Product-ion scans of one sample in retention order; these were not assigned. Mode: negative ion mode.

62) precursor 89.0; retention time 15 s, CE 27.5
# Dominant (> 50 %)
89.0
# Trace (≤ 5 %)
88.0

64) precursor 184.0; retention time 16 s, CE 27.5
# Dominant (> 50 %)
89.0; 139.1; 165.0
# Minor (5–20 %)
69.0; 101.0; 109.0; 124.9; 141.1; 152.9; 155.1

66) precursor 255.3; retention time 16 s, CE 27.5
# Dominant (> 50 %)
236.9
# Major (20–50 %)
255.3
# Minor (5–20 %)
167.2; 210.8; 236.0; 238.0; 244.9; 246.9

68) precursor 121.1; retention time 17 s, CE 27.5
# Dominant (> 50 %)
120.9
# Trace (≤ 5 %)
77.0

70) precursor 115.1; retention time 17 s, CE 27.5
# Dominant (> 50 %)
115.0
# Trace (≤ 5 %)
71.0; 97.1

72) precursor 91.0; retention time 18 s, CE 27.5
# Dominant (> 50 %)
90.9
# Minor (5–20 %)
59.0; 70.9
# Trace (≤ 5 %)
88.8

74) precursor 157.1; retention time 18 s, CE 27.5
# Dominant (> 50 %)
157.1
# Minor (5–20 %)
113.0; 139.1
# Trace (≤ 5 %)
84.9; 95.1; 97.9; 99.0; 100.8; 116.9; 126.9

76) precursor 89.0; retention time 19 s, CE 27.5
# Dominant (> 50 %)
88.8

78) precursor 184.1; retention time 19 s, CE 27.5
# Dominant (> 50 %)
89.0; 139.0; 165.0
# Major (20–50 %)
101.1
# Minor (5–20 %)
56.9; 136.9; 140.1; 141.0; 155.3; 167.1

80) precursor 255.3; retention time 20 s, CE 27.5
# Dominant (> 50 %)
236.8
# Major (20–50 %)
255.1
# Minor (5–20 %)
110.7; 232.2; 235.8; 237.8; 245.9
# Trace (≤ 5 %)
201.2; 210.0

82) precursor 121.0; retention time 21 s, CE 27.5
# Dominant (> 50 %)
120.9
# Trace (≤ 5 %)
77.0

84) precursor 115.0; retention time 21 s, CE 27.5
# Dominant (> 50 %)
115.0
# Trace (≤ 5 %)
70.8; 96.9

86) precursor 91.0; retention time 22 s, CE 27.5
# Dominant (> 50 %)
90.9
# Minor (5–20 %)
59.0; 70.8
# Trace (≤ 5 %)
88.9

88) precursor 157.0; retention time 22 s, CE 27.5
# Dominant (> 50 %)
157.1
# Minor (5–20 %)
112.8; 139.1
# Trace (≤ 5 %)
71.0; 97.2; 97.9; 101.1; 111.1; 137.0

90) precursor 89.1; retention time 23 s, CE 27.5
# Dominant (> 50 %)
88.9
# Trace (≤ 5 %)
59.1; 70.9

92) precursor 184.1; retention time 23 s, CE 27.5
# Dominant (> 50 %)
88.9; 139.1; 164.9
# Major (20–50 %)
141.0
# Minor (5–20 %)
92.0; 109.3; 121.1; 140.2; 153.1; 165.6

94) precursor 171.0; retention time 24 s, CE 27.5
# Dominant (> 50 %)
171.1
# Major (20–50 %)
127.1; 152.9
# Minor (5–20 %)
83.1; 124.8; 143.0
# Trace (≤ 5 %)
75.0; 101.0; 109.0; 126.3

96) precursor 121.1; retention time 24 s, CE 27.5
# Dominant (> 50 %)
121.0
# Minor (5–20 %)
77.0
# Trace (≤ 5 %)
93.0

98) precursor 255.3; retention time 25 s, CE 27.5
# Dominant (> 50 %)
237.1
# Minor (5–20 %)
183.0; 183.9; 210.6; 211.3; 211.9; 232.2; 237.9; 245.3; 255.0

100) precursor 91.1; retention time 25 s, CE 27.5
# Dominant (> 50 %)
90.9
# Minor (5–20 %)
59.0; 70.9
# Trace (≤ 5 %)
74.9; 89.4

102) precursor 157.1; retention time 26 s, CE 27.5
# Dominant (> 50 %)
157.1
# Trace (≤ 5 %)
111.0; 112.0; 113.1; 128.9; 138.1; 139.0

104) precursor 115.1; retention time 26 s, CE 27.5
# Dominant (> 50 %)
115.0
# Trace (≤ 5 %)
58.9; 97.1

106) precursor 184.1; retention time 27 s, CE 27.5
# Dominant (> 50 %)
139.0; 165.1
# Major (20–50 %)
89.0; 108.9; 141.2; 154.6; 166.0
# Minor (5–20 %)
68.9; 97.1; 140.1

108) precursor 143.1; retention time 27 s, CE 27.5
# Dominant (> 50 %)
143.1
# Minor (5–20 %)
98.8; 125.0
# Trace (≤ 5 %)
96.9; 112.0; 115.0; 126.1

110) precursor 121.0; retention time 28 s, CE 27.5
# Dominant (> 50 %)
120.9
# Trace (≤ 5 %)
76.8

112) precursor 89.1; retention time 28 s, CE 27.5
# Dominant (> 50 %)
89.0
# Minor (5–20 %)
88.2

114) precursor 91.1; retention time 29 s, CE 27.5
# Dominant (> 50 %)
90.9
# Minor (5–20 %)
59.0; 71.0
# Trace (≤ 5 %)
89.0

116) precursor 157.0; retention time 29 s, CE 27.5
# Dominant (> 50 %)
157.0
# Minor (5–20 %)
113.0; 138.9
# Trace (≤ 5 %)
70.9; 85.1; 99.0; 111.4; 116.8

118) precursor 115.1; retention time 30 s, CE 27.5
# Dominant (> 50 %)
114.9
# Trace (≤ 5 %)
70.9; 97.0

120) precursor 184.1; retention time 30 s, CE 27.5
# Dominant (> 50 %)
89.1; 139.1; 164.9
# Major (20–50 %)
166.0
# Minor (5–20 %)
91.8; 93.2; 102.2; 127.1; 140.0; 141.1

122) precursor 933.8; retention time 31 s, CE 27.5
# Dominant (> 50 %)
856.8; 876.5; 880.7
# Major (20–50 %)
854.2; 870.4; 882.3; 891.9; 902.4; 914.0; 914.7

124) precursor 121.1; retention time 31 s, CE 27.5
# Dominant (> 50 %)
120.9
# Trace (≤ 5 %)
77.1; 93.0

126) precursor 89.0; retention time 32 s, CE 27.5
# Dominant (> 50 %)
88.9

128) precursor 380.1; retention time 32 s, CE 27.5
# Dominant (> 50 %)
282.0
# Major (20–50 %)
336.1
# Minor (5–20 %)
158.9; 283.0; 362.0
# Trace (≤ 5 %)
264.1; 292.2; 363.0

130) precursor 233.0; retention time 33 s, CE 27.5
# Dominant (> 50 %)
144.9
# Minor (5–20 %)
171.0; 215.0

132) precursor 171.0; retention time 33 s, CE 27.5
# Dominant (> 50 %)
127.0

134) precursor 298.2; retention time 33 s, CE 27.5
# Dominant (> 50 %)
280.1
# Major (20–50 %)
157.0
# Minor (5–20 %)
236.0

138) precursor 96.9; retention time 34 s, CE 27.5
# Dominant (> 50 %)
97.0
# Trace (≤ 5 %)
79.0

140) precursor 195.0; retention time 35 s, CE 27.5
# Dominant (> 50 %)
177.0
# Minor (5–20 %)
97.0

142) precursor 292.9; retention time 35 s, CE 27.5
# Dominant (> 50 %)
194.9

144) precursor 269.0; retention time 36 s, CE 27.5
# Dominant (> 50 %)
170.9
# Minor (5–20 %)
251.0

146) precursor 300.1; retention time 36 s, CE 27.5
# Dominant (> 50 %)
199.0; 282.0
# Major (20–50 %)
96.9
# Minor (5–20 %)
184.0; 201.0; 264.0

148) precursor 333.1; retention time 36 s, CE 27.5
# Dominant (> 50 %)
153.0; 241.0

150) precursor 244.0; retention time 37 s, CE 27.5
# Dominant (> 50 %)
96.9; 146.0; 181.8; 199.5
# Minor (5–20 %)
198.1
# Trace (≤ 5 %)
180.4; 198.8

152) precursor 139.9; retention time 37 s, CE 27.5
# Dominant (> 50 %)
78.8
# Major (20–50 %)
139.9

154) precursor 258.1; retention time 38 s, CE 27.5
# Dominant (> 50 %)
171.1

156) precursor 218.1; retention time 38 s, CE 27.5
# Dominant (> 50 %)
168.2

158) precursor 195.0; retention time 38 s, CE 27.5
# Dominant (> 50 %)
128.9
# Major (20–50 %)
177.0
# Minor (5–20 %)
159.0
# Trace (≤ 5 %)
99.0

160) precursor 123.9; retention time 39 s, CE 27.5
# Dominant (> 50 %)
124.1

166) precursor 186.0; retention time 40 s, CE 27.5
# Dominant (> 50 %)
147.0; 166.1; 167.0; 168.0
# Major (20–50 %)
124.0; 140.9; 146.2; 148.1
# Minor (5–20 %)
92.1; 116.0

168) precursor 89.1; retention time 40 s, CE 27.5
# Dominant (> 50 %)
88.9
# Minor (5–20 %)
59.0; 71.0

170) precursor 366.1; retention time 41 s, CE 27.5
# Dominant (> 50 %)
178.9
# Major (20–50 %)
186.0
# Minor (5–20 %)
143.0; 160.9; 185.0; 276.0; 306.0
# Trace (≤ 5 %)
184.1; 320.8; 348.1

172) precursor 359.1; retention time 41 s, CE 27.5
# Dominant (> 50 %)
273.8; 275.0
# Major (20–50 %)
179.0; 220.9; 242.1; 272.7
# Minor (5–20 %)
171.1; 288.8; 315.1; 341.0

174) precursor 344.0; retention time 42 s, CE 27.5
# Dominant (> 50 %)
164.1

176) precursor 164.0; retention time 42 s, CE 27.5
# Dominant (> 50 %)
62.9; 99.9
# Minor (5–20 %)
164.0
# Trace (≤ 5 %)
117.9

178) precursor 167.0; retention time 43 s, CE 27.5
# Dominant (> 50 %)
167.0
# Major (20–50 %)
123.9

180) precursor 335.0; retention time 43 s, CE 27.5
# Dominant (> 50 %)
167.1

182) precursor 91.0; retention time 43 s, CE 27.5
# Dominant (> 50 %)
90.9
# Trace (≤ 5 %)
59.0; 71.0; 89.0

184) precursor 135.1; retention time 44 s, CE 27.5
# Dominant (> 50 %)
90.9
# Minor (5–20 %)
135.1

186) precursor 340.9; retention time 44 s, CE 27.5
# Dominant (> 50 %)
161.0; 167.0; 179.0
# Major (20–50 %)
323.2
# Minor (5–20 %)
101.0; 113.1; 118.9; 221.1; 250.1; 280.9

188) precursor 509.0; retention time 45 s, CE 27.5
# Dominant (> 50 %)
167.0

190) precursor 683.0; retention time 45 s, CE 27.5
# Dominant (> 50 %)
340.9
# Minor (5–20 %)
221.1; 502.9; 622.8
# Trace (≤ 5 %)
280.8; 323.1

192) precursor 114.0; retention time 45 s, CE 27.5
# Dominant (> 50 %)
114.1
# Trace (≤ 5 %)
112.9

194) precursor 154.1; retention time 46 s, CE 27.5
# Dominant (> 50 %)
154.0
# Major (20–50 %)
136.0; 137.0
# Trace (≤ 5 %)
93.0; 108.0; 109.1; 110.1; 118.0

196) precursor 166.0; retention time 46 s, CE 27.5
# Dominant (> 50 %)
166.0
# Minor (5–20 %)
107.0; 124.0
# Trace (≤ 5 %)
81.0; 102.0; 148.9

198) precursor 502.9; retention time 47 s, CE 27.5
# Dominant (> 50 %)
425.0; 484.9
# Major (20–50 %)
281.1
# Minor (5–20 %)
179.0; 221.1; 262.9; 280.5
# Trace (≤ 5 %)
341.0; 443.0; 467.1

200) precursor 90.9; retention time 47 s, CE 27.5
# Dominant (> 50 %)
90.9
# Trace (≤ 5 %)
59.0; 71.0; 89.0

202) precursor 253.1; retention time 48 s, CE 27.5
# Dominant (> 50 %)
179.0
# Major (20–50 %)
88.9; 101.1; 113.0; 118.9; 143.1; 161.0
# Minor (5–20 %)
91.1; 130.9; 151.1

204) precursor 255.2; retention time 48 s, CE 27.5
# Dominant (> 50 %)
96.9; 179.0; 179.9
# Major (20–50 %)
88.9; 100.9; 119.0; 143.0; 144.0; 161.0; 161.9

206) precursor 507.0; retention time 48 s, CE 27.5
# Dominant (> 50 %)
253.1

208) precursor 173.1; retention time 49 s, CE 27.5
# Dominant (> 50 %)
131.1
# Minor (5–20 %)
173.1
# Trace (≤ 5 %)
155.0

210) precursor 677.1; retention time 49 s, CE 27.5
# Dominant (> 50 %)
503.0
# Major (20–50 %)
341.0; 425.0
# Minor (5–20 %)
221.1; 484.9
# Trace (≤ 5 %)
281.0; 323.2; 383.2; 442.8

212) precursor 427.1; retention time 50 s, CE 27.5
# Dominant (> 50 %)
173.1
# Minor (5–20 %)
131.1

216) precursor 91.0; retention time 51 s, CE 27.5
# Dominant (> 50 %)
91.0
# Minor (5–20 %)
58.9; 70.9
# Trace (≤ 5 %)
89.1

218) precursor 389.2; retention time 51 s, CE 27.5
# Dominant (> 50 %)
164.9; 372.0
# Major (20–50 %)
285.0
# Minor (5–20 %)
328.0

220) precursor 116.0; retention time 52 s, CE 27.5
# Dominant (> 50 %)
116.2
# Trace (≤ 5 %)
88.0; 97.0; 98.1

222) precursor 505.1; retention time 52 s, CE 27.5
# Dominant (> 50 %)
341.0; 341.9
# Major (20–50 %)
178.9; 324.1
# Minor (5–20 %)
180.0; 323.1; 343.1; 425.2; 425.9; 443.9

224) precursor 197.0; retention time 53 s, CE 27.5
# Dominant (> 50 %)
153.9; 164.9
# Minor (5–20 %)
134.1; 178.9
# Trace (≤ 5 %)
166.1; 178.0

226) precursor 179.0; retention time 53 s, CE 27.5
# Dominant (> 50 %)
179.0
# Major (20–50 %)
135.9
# Minor (5–20 %)
150.9
# Trace (≤ 5 %)
137.0; 161.0

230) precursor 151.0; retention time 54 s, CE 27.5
# Dominant (> 50 %)
151.0
# Minor (5–20 %)
108.0
# Trace (≤ 5 %)
74.0; 135.9

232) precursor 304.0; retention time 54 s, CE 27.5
# Dominant (> 50 %)
224.0
# Minor (5–20 %)
151.0; 222.0; 225.1
# Trace (≤ 5 %)
149.0; 180.0

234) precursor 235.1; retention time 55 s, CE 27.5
# Dominant (> 50 %)
106.9; 123.9
# Major (20–50 %)
127.0; 170.9; 235.1
# Minor (5–20 %)
153.0; 172.2; 190.0; 190.9
# Trace (≤ 5 %)
80.9

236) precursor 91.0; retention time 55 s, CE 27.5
# Dominant (> 50 %)
90.9
# Minor (5–20 %)
58.9; 71.0
# Trace (≤ 5 %)
89.0

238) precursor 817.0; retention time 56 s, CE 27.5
# Dominant (> 50 %)
665.0
# Major (20–50 %)
503.1
# Minor (5–20 %)
340.9; 545.3; 587.1; 605.0
# Trace (≤ 5 %)
323.0; 424.7

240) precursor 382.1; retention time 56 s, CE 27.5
# Dominant (> 50 %)
206.0
# Major (20–50 %)
250.0
# Minor (5–20 %)
134.0; 207.0; 266.0; 364.1
# Trace (≤ 5 %)
115.0

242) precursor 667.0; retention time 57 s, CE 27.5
# Dominant (> 50 %)
341.0; 503.0
# Minor (5–20 %)
323.1; 342.0; 424.8; 504.1; 545.3; 586.9; 604.9
# Trace (≤ 5 %)
221.1

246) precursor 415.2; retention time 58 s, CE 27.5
# Dominant (> 50 %)
178.9
# Major (20–50 %)
221.1; 253.1
# Minor (5–20 %)
143.1; 161.0; 235.0; 263.0; 280.8; 323.1; 341.1

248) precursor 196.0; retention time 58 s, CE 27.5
# Dominant (> 50 %)
152.0; 179.0
# Major (20–50 %)
135.0
# Minor (5–20 %)
134.0
# Trace (≤ 5 %)
129.0

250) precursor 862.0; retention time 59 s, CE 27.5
# Dominant (> 50 %)
665.0
# Major (20–50 %)
503.0
# Minor (5–20 %)
341.0; 545.2; 587.0; 604.9
# Trace (≤ 5 %)
323.1; 424.9; 647.0; 763.2

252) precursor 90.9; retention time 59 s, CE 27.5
# Dominant (> 50 %)
91.0
# Minor (5–20 %)
59.0; 71.0
# Trace (≤ 5 %)
89.0

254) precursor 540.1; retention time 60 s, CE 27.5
# Dominant (> 50 %)
328.2; 346.1; 408.1; 426.1
# Major (20–50 %)
272.9
# Minor (5–20 %)
329.1; 347.1; 408.9; 427.2; 442.1

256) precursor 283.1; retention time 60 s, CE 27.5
# Dominant (> 50 %)
150.9
# Trace (≤ 5 %)
152.0

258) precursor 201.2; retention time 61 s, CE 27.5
# Dominant (> 50 %)
156.0

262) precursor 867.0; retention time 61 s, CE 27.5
# Dominant (> 50 %)
665.2
# Major (20–50 %)
503.0
# Minor (5–20 %)
341.1; 545.2; 587.0; 604.9; 647.0
# Trace (≤ 5 %)
323.0; 425.0

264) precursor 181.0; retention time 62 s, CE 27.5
# Dominant (> 50 %)
138.0; 180.9
# Minor (5–20 %)
122.0; 137.0
# Trace (≤ 5 %)
139.0

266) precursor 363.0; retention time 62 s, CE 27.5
# Dominant (> 50 %)
181.0

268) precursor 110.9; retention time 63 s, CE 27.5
# Dominant (> 50 %)
111.0

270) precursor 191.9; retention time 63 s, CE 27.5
# Dominant (> 50 %)
147.9

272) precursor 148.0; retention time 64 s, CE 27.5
# Dominant (> 50 %)
148.0
# Trace (≤ 5 %)
104.0; 119.0; 120.1; 130.0

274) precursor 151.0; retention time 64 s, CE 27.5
# Dominant (> 50 %)
150.9
# Minor (5–20 %)
50.1; 100.0
# Trace (≤ 5 %)
107.0; 123.0; 133.0; 136.0; 142.5

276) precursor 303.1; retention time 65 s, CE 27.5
# Dominant (> 50 %)
286.0
# Major (20–50 %)
151.1
# Minor (5–20 %)
230.0; 287.0
# Trace (≤ 5 %)
206.0; 223.1; 268.0

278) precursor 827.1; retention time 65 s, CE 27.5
# Dominant (> 50 %)
323.1; 665.0
# Major (20–50 %)
502.9; 587.0; 707.2; 749.2
# Minor (5–20 %)
442.9; 545.2; 604.9; 767.0

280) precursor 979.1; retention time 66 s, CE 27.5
# Dominant (> 50 %)
827.1
# Major (20–50 %)
665.0
# Minor (5–20 %)
323.2; 707.2; 749.1; 766.9
# Trace (≤ 5 %)
502.9; 587.1

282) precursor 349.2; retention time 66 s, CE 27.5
# Dominant (> 50 %)
187.1; 259.2
# Trace (≤ 5 %)
145.0; 289.2

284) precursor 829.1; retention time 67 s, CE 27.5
# Dominant (> 50 %)
503.0; 665.1
# Major (20–50 %)
340.9; 605.0; 666.1
# Minor (5–20 %)
323.1; 504.1; 545.2; 587.1; 749.1

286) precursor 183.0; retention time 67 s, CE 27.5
# Dominant (> 50 %)
164.9

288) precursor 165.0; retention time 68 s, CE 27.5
# Dominant (> 50 %)
137.0; 165.0
# Trace (≤ 5 %)
138.0

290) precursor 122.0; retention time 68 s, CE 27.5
# Dominant (> 50 %)
121.9
# Minor (5–20 %)
78.0

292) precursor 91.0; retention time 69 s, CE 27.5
# Dominant (> 50 %)
90.9
# Minor (5–20 %)
59.0; 71.0
# Trace (≤ 5 %)
88.9

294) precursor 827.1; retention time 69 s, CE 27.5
# Dominant (> 50 %)
503.0; 665.0
# Major (20–50 %)
749.2
# Minor (5–20 %)
341.0; 442.9; 485.2; 587.1; 707.3; 748.6; 767.1

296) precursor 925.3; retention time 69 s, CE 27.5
# Dominant (> 50 %)
503.1; 665.2; 707.2; 749.0
# Major (20–50 %)
340.9; 383.2; 442.8; 545.1; 587.2; 907.4

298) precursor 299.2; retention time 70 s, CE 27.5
# Dominant (> 50 %)
167.0
# Trace (≤ 5 %)
168.0

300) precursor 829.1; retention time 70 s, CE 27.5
# Dominant (> 50 %)
665.1
# Major (20–50 %)
323.1; 502.9; 587.0; 666.2
# Minor (5–20 %)
504.0; 707.2; 749.0; 750.1; 767.0

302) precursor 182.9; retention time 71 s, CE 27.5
# Dominant (> 50 %)
164.9

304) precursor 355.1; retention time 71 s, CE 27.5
# Dominant (> 50 %)
311.0
# Major (20–50 %)
293.1
# Trace (≤ 5 %)
312.1

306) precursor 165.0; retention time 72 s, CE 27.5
# Dominant (> 50 %)
136.9; 164.9
# Minor (5–20 %)
121.0; 138.0; 149.0

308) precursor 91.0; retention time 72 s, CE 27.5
# Dominant (> 50 %)
90.9
# Minor (5–20 %)
59.0; 70.9; 89.0

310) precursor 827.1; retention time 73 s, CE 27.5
# Dominant (> 50 %)
503.0; 665.1
# Major (20–50 %)
749.1; 766.9
# Minor (5–20 %)
341.0; 383.1; 442.9; 545.2; 587.1; 707.3

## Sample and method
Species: Rattus norvegicus
Acquired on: Thermo Q Exactive Orbitrap
Preparation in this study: Brain hemisphere flash frozen in liquid nitrogen; reversed phase ACE Excel 2 C18-PFP column (100 x 2.1 mm, 2 um); Thermo Q Exactive Orbitrap, positive and negative modes.
Material: brain tissue
Method: negative mode, reversed phase C18-PFP
This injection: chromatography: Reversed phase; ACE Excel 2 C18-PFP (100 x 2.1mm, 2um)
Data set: Cocaine administration and withdrawal
